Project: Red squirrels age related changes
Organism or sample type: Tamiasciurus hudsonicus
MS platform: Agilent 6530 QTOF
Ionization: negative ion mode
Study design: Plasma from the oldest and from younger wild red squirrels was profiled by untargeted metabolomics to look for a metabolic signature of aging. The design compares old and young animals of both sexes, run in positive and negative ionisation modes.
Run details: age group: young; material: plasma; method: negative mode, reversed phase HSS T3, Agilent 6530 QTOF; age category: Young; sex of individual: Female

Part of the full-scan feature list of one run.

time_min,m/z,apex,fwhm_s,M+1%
24.69,221.946,2.1e3,6,-
24.69,431.195,1.8e3,3,-
24.69,890.458,1.7e3,3,-
24.69,391.289,1.6e3,9,41
24.69,672.499,1.6e3,3,61
24.69,377.272,1.4e3,5,-
24.69,403.166,1.3e3,2,-
24.69,489.298,1.2e3,8,-
24.69,738.512,6.4e3,5,51
24.69,283.264,6.3e3,4,16
24.69,793.548,5.6e3,3,35
24.69,755.541,5.0e3,5,44
24.69,798.604,4.8e3,3,57
24.69,657.475,4.6e3,3,47
24.69,714.511,4.4e3,4,-
24.69,255.233,4.1e3,3,-
24.69,821.549,4.1e3,10,-
24.69,782.532,3.4e3,6,68
24.69,715.533,2.7e3,5,-
24.69,912.467,2.6e3,2,59
24.69,179.056,2.6e3,6,-
24.69,132.940,2.6e3,7,-
24.69,647.447,2.5e3,4,-
24.69,931.716,2.4e3,5,75
24.69,855.583,2.3e3,4,-
24.69,929.700,2.3e3,3,-
24.69,919.669,2.2e3,6,81
24.69,691.533,2.0e3,4,50
24.69,180.899,1.9e3,5,-
24.69,225.061,1.8e3,5,-
24.69,190.929,1.8e3,4,-
24.69,797.536,1.7e3,5,-
24.69,759.551,1.6e3,4,-
24.69,411.242,1.4e3,6,-
24.69,531.271,1.3e3,5,55
24.69,118.925,1.3e3,14,-
24.69,849.564,1.3e3,6,-
24.69,982.747,1.3e3,3,-
24.69,961.764,1.2e3,3,-
24.69,542.286,1.2e3,4,-
24.70,842.556,7.4e3,4,-
24.70,744.549,7.2e3,6,37
24.70,789.551,6.4e3,4,-
24.70,843.573,5.3e3,6,-
24.70,351.251,4.9e3,5,21
24.70,110.976,3.9e3,4,-
24.70,845.553,3.6e3,5,-
24.70,803.552,3.5e3,4,48
24.70,483.275,3.2e3,5,27
24.70,771.528,3.2e3,7,-
24.70,487.289,3.0e3,4,-
24.70,920.566,3.0e3,6,59
24.70,323.219,2.9e3,4,-
24.70,477.304,2.7e3,4,-
24.70,889.567,2.6e3,5,-
24.70,919.675,2.5e3,6,70
24.70,883.538,2.4e3,5,-
24.70,800.548,2.4e3,3,75
24.70,518.288,2.3e3,6,-
24.70,898.568,2.2e3,13,56
24.70,868.560,2.0e3,6,63
24.70,621.306,2.0e3,4,38
24.70,599.322,1.7e3,4,-
24.70,478.302,1.6e3,5,-
24.70,500.294,1.4e3,5,-
24.70,758.540,1.4e3,5,-
24.70,293.178,1.3e3,5,-
24.70,990.752,1.2e3,5,81
24.70,796.533,1.2e3,4,-
24.70,877.559,1.2e3,6,-
24.71,710.513,5.5e3,4,50
24.71,339.200,4.2e3,7,24
24.71,760.531,4.1e3,5,61
24.71,750.537,3.8e3,6,50
24.71,826.558,3.3e3,5,51
24.71,860.418,3.0e3,3,-
24.71,906.598,2.8e3,5,72
24.71,883.544,2.4e3,5,-
24.71,102.935,2.4e3,6,-
24.71,716.528,2.3e3,5,63
24.71,507.273,2.2e3,6,44
24.71,674.510,2.0e3,5,51
24.71,827.564,1.9e3,5,-
24.71,801.554,1.8e3,4,-
24.71,337.206,1.7e3,5,-
24.71,513.281,1.6e3,6,-
24.71,719.548,1.2e3,3,-
24.71,533.293,1.2e3,4,-
24.71,215.033,1.1e3,5,-
24.72,868.445,2.4e3,4,60
24.72,822.537,2.3e3,5,-
24.72,561.487,2.1e3,5,49
24.72,641.499,2.1e3,4,50
24.72,566.253,1.6e3,6,51
24.72,307.195,1.4e3,7,-
24.72,891.539,1.2e3,4,-
24.72,807.562,1.2e3,4,-
24.72,915.535,1.2e3,5,-
24.73,134.892,5.7e3,6,-
24.73,822.451,3.8e3,3,68
